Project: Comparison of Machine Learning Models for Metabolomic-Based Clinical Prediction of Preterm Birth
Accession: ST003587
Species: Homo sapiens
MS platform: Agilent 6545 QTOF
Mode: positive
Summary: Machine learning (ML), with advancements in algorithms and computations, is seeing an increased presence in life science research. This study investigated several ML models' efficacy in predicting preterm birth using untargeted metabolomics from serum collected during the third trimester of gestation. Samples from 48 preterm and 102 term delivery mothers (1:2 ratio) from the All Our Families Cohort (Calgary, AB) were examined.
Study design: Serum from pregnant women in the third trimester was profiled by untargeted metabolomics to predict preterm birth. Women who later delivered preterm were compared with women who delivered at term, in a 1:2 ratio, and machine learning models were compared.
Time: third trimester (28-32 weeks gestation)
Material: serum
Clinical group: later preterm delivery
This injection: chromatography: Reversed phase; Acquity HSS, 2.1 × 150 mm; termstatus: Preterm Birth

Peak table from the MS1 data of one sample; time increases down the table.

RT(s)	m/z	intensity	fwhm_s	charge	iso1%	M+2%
434	311.146	6.0e2	8	-	-	-
434	325.059	4.7e2	3	-	-	-
434	122.097	3.2e2	7	-	-	-
434	499.229	3.2e2	2	-	-	-
434	323.080	2.9e2	3	-	-	-
435	249.107	9.9e2	4	-	-	-
435	478.351	5.0e2	3	-	-	-
435	217.119	4.8e2	5	-	-	-
435	521.311	3.1e2	6	-	-	-
435	233.114	2.9e2	3	-	-	-
435	361.710	7.5e2	3	2	49	-
435	339.177	5.2e2	6	-	-	-
435	266.145	5.2e2	3	-	-	-
435	240.131	2.8e2	2	-	-	-
435	172.028	6.7e2	3	-	-	-
435	291.156	6.5e2	6	-	-	-
435	293.135	3.3e2	13	-	-	-
435	86.518	3.2e2	7	-	-	-
436	131.002	1.7e3	3	-	-	-
436	241.141	1.4e3	5	-	-	-
436	219.159	1.1e3	4	-	-	-
436	309.167	8.3e2	6	-	-	-
436	320.101	6.5e2	4	-	-	-
436	313.097	5.9e2	4	-	-	-
436	150.072	5.4e2	4	-	-	-
436	248.117	3.7e2	2	-	-	-
436	127.112	1.1e3	4	-	-	-
436	170.084	6.0e2	4	-	-	-
436	57.069	4.5e2	4	-	-	-
436	175.080	4.0e2	3	-	-	-
436	277.140	2.7e2	3	-	-	-
436	188.000	1.3e3	4	-	-	-
436	327.140	8.4e2	6	-	-	-
437	445.276	7.7e2	8	-	-	-
437	345.224	5.9e2	7	-	-	-
437	109.100	4.2e2	4	-	-	-
437	265.177	8.5e2	9	-	-	-
437	325.162	4.2e2	5	-	-	-
437	90.976	2.8e2	2	-	-	-
438	433.275	6.3e2	11	-	-	-
439	267.157	3.5e2	3	-	-	-
439	321.165	3.4e2	10	-	-	-
439	219.173	3.0e2	2	-	-	-
439	389.249	8.8e2	10	-	-	-
439	477.300	4.3e2	9	-	-	-
439	247.130	4.1e2	4	-	-	-
440	167.107	3.3e2	1	-	-	-
440	213.146	1.7e3	4	-	-	-
441	167.143	6.2e2	8	-	-	-
441	351.177	6.1e2	6	-	-	-
441	378.152	5.1e2	3	-	-	-
441	185.153	4.6e2	7	-	-	-
441	277.084	5.4e2	5	-	-	-
441	264.118	5.0e2	4	-	-	-
441	160.056	4.4e2	3	-	-	-
441	124.087	3.1e2	5	-	-	-
441	117.091	4.2e2	3	-	-	-
441	177.007	4.0e2	10	-	-	-
441	139.041	3.8e2	3	-	-	-
442	105.033	1.6e3	4	-	-	-
442	521.327	3.4e2	6	-	-	-
442	323.080	1.1e3	4	-	-	-
442	390.249	5.6e2	6	-	-	-
442	89.940	3.4e2	4	-	-	-
442	226.052	5.7e2	2	-	-	-
442	355.211	5.2e2	4	-	-	-
442	210.080	4.6e2	2	-	-	-
442	70.013	4.5e2	12	-	-	-
442	206.089	4.1e2	2	-	-	-
442	216.097	4.0e2	2	-	-	-
443	271.049	4.2e2	3	-	-	-
443	88.933	2.9e2	5	-	-	-
443	160.957	4.5e2	56	-	-	-
443	296.256	1.0e3	3	-	-	-
443	110.008	2.7e2	3	-	-	-
444	311.182	4.6e2	9	-	-	-
444	87.044	3.2e2	3	-	-	-
444	205.143	6.6e2	4	-	-	-
445	332.182	6.6e2	4	-	-	-
445	307.102	3.1e2	4	-	-	-
445	237.110	7.7e2	4	-	-	-
445	293.083	4.0e2	7	-	-	-
445	301.285	7.1e2	3	-	-	-
445	265.140	3.9e2	7	-	-	-
445	172.956	2.8e2	3	-	-	-
446	230.248	1.2e3	5	-	-	-
446	365.125	1.2e3	3	-	-	-
446	109.101	1.1e3	6	-	-	-
446	475.256	5.2e2	3	-	-	-
446	357.192	4.1e2	2	-	-	-
446	88.932	3.7e2	4	-	-	-
446	321.085	3.5e2	2	-	-	-
446	266.174	3.5e2	5	-	-	-
446	186.005	3.3e2	2	-	-	-
446	318.075	1.6e3	6	-	-	-
446	172.028	1.4e3	6	-	-	-
446	251.125	1.4e3	5	-	-	-
446	275.116	1.4e3	3	-	-	-
446	230.144	1.3e3	3	2	44	-
446	240.130	1.1e3	3	-	-	-
